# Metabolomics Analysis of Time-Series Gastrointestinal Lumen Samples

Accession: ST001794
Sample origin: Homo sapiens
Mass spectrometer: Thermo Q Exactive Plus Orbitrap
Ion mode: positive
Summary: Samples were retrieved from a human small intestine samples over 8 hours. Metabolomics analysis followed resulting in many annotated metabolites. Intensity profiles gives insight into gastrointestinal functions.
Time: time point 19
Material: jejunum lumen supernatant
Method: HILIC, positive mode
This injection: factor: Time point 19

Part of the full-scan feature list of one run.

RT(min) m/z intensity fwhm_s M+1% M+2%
1.05 163.112 1.5e5 3 - -
1.05 419.316 1.5e5 3 - -
1.05 155.107 1.4e5 3 - -
1.05 153.128 1.4e5 2 - -
1.05 316.285 1.4e5 4 - -
1.05 287.201 1.3e5 4 - -
1.06 306.192 1.2e6 2 - -
1.06 239.128 8.8e5 2 - -
1.06 334.223 7.7e5 2 - -
1.06 163.076 5.9e5 2 - -
1.06 256.264 4.2e5 2 - -
1.06 294.265 4.0e5 2 - -
1.06 284.186 3.5e5 2 - -
1.06 323.222 2.7e5 3 - -
1.06 384.275 2.6e5 2 - -
1.06 188.128 2.4e5 3 - -
1.06 153.091 2.2e5 4 - -
1.06 321.207 2.1e5 3 - -
1.06 229.144 1.9e5 3 - -
1.06 345.204 1.8e5 2 - -
1.06 299.259 1.7e5 2 - -
1.06 277.238 1.6e5 2 - -
1.06 297.124 1.6e5 2 - -
1.06 414.322 1.3e5 2 - -
1.07 368.280 1.1e6 2 - -
1.07 360.312 1.0e6 2 18 -
1.07 191.180 9.1e5 2 13 -
1.07 375.322 5.8e5 2 - -
1.07 135.117 5.1e5 3 - -
1.07 424.151 4.4e5 2 - -
1.07 170.118 3.2e5 2 - -
1.07 172.134 3.1e5 3 - -
1.07 310.223 3.0e5 2 - -
1.07 217.107 2.9e5 2 - -
1.07 293.196 2.7e5 2 - -
1.07 297.243 2.3e5 2 - -
1.07 311.147 2.1e5 2 - -
1.07 279.181 1.7e5 2 - -
1.07 296.207 1.7e5 2 - -
1.07 458.348 1.5e5 2 - -
1.07 378.286 1.5e5 2 - -
1.08 376.307 9.8e5 2 16 -
1.08 325.238 9.6e5 2 - -
1.08 354.101 8.1e5 2 - -
1.08 235.155 7.0e5 2 - -
1.08 370.296 6.9e5 2 - -
1.08 214.030 4.9e5 7 - -
1.08 101.060 4.7e5 2 - -
1.08 95.049 4.4e5 16 - -
1.08 214.145 4.1e5 3 - -
1.08 252.181 3.6e5 2 - -
1.08 307.227 2.8e5 3 - -
1.08 280.213 2.1e5 2 - -
1.08 469.209 1.8e5 2 - -
1.08 179.064 1.7e5 2 - -
1.08 352.271 1.4e5 2 - -
1.08 169.086 1.4e5 2 - -
1.08 220.206 1.4e5 2 - -
1.09 221.139 4.7e5 2 - -
1.09 238.166 3.3e5 2 - -
1.09 225.149 1.9e5 5 - -
1.09 356.280 1.5e5 3 - -
1.09 266.197 1.4e5 4 - -
1.09 87.044 1.4e5 2 - -
1.09 331.130 1.4e6 4 18 -
1.09 88.112 8.8e5 6 9 -
1.09 422.375 8.7e5 2 26 -
1.09 200.201 7.4e5 2 - -
1.09 217.163 5.0e5 3 - -
1.09 279.138 2.0e5 2 - -
1.09 415.390 1.8e5 2 - -
1.09 502.374 1.6e5 2 - -
1.09 256.062 1.4e5 2 - -
1.10 186.186 3.7e5 2 - -
1.10 285.254 2.7e5 2 12 -
1.10 92.037 2.5e5 6 - -
1.11 224.186 2.1e6 3 10 -
1.11 257.223 1.8e6 2 15 -
1.11 315.135 1.4e6 3 20 -
1.11 131.107 9.9e5 2 - -
1.11 73.065 8.6e5 3 - -
1.11 252.218 7.4e5 3 14 -
1.11 629.225 5.7e5 3 31 -
1.11 180.102 5.6e5 2 - -
1.11 124.087 4.5e5 83 - -
1.11 256.228 4.4e5 3 - -
1.11 335.161 3.2e5 2 - -
1.11 301.285 2.1e5 2 - -
1.11 117.091 1.7e5 3 - -
1.11 271.239 1.5e5 2 - -
1.11 189.149 1.4e5 2 - -
1.12 172.170 8.9e5 2 - -
1.12 149.060 6.6e5 2 - -
1.12 211.097 3.9e5 2 - -
1.12 263.082 3.0e5 3 - -
1.12 240.181 2.6e5 3 - -
1.12 211.134 2.1e5 6 - -
1.12 233.079 1.9e5 2 - -
1.12 212.020 2.0e6 2 8 9
1.12 225.197 4.9e5 3 15 -
1.12 243.207 4.2e5 3 - -
1.12 242.212 2.9e5 3 - -
1.12 460.270 2.5e5 4 29 -
1.12 249.170 2.4e5 2 - -
1.12 289.249 2.1e5 2 - -
1.12 164.137 1.4e5 10 - -
1.12 287.270 1.4e5 2 - -
1.12 203.147 1.4e5 3 - -
1.12 330.265 1.3e5 4 - -
1.13 250.178 6.8e5 2 - -
1.13 211.170 4.3e5 3 - -
1.13 193.159 3.9e5 3 - -
1.13 175.149 2.0e5 2 - -
1.13 236.150 1.7e5 2 - -
1.13 133.086 1.5e5 3 - -
1.13 219.123 1.4e5 1 - -
1.13 415.212 1.3e5 5 - -
1.14 60.045 8.3e5 18 - -
1.14 214.034 6.1e5 8 - -
1.14 229.192 4.3e5 2 - -
1.14 113.060 2.5e5 3 - -
1.14 300.218 2.5e5 2 - -
1.14 272.186 2.0e5 3 - -
1.14 255.160 1.5e5 2 - -
1.14 211.181 1.4e5 2 - -
1.15 171.149 1.5e6 2 9 -
1.15 259.239 1.0e6 3 19 -
1.15 432.239 6.2e5 3 27 -
1.15 102.092 5.4e5 2 - -
1.15 404.208 5.1e5 2 - -
1.15 356.244 3.4e5 2 - -
1.15 387.181 2.7e5 2 - -
1.15 311.186 2.7e5 2 - -
1.15 236.163 2.2e5 2 - -
1.15 184.170 2.0e5 2 - -
1.15 196.181 1.4e5 11 - -
1.15 115.076 1.4e5 4 - -
1.15 179.143 1.4e5 2 - -
1.15 149.117 1.3e5 2 - -
1.16 183.102 8.8e5 2 12 -
1.16 246.170 5.2e5 2 - -
1.16 218.139 4.2e5 2 - -
1.16 216.160 2.6e5 2 - -
1.16 191.128 2.4e5 2 - -
1.16 280.176 2.3e5 2 - -
1.16 197.154 1.6e5 2 - -
1.16 215.176 1.6e5 2 - -
1.16 197.166 2.1e5 2 - -
1.16 183.138 1.7e5 3 - -
1.16 201.112 1.4e5 2 - -
1.17 372.348 1.0e6 2 27 -
1.17 123.117 9.7e5 3 8 -
1.17 245.223 8.5e5 4 - -
1.17 169.123 6.6e5 2 - -
1.17 214.146 5.9e5 7 - -
1.17 107.086 4.8e5 3 - -
1.17 417.406 4.7e5 2 - -
1.17 364.270 3.5e5 1 - -
1.17 347.161 2.2e5 5 - -
1.17 151.112 2.0e5 5 - -
1.17 142.004 1.8e5 13 - -
1.17 290.197 1.7e5 2 - -
1.17 81.070 1.6e5 8 - -
1.17 274.202 1.6e5 9 - -
1.18 201.160 9.4e5 2 13 -
1.18 309.228 3.4e5 3 - -
1.18 142.123 2.0e5 4 - -
1.18 326.255 1.9e5 2 - -
1.18 306.192 1.6e5 3 - -
1.18 183.150 1.5e5 2 - -
1.18 152.107 1.3e5 3 - -
1.20 88.112 8.2e5 3 - -
1.20 214.034 6.4e5 11 - -
1.20 227.165 4.8e5 3 - -
1.20 380.265 4.1e5 2 19 -
1.20 224.150 4.0e5 3 - -
1.20 290.233 2.7e5 2 - -
1.20 207.123 2.2e5 2 - -
1.20 296.244 1.6e5 2 - -
1.20 188.128 4.2e5 2 - -
1.20 471.380 3.9e5 2 29 -
1.20 242.176 2.7e5 2 - -
1.20 87.044 1.8e5 3 - -
1.20 216.196 1.8e5 4 - -
1.20 187.145 1.7e5 1 - -
1.20 207.059 1.4e5 2 - -
1.21 196.119 6.9e5 2 - -
1.21 152.128 6.3e5 2 - -
1.21 363.263 5.4e5 2 - -
1.21 179.092 4.7e5 2 - -
1.21 73.065 3.9e5 2 - -
1.21 169.134 2.8e5 3 - -
1.21 85.318 1.9e5 2 - -
1.22 198.177 2.2e5 3 - -
1.22 254.161 2.1e5 3 - -
1.23 217.191 1.9e6 2 11 -
1.23 240.145 1.4e6 2 10 -
1.23 109.101 1.2e6 2 11 -
1.23 223.118 8.5e5 2 - -
1.23 155.107 8.0e5 2 - -
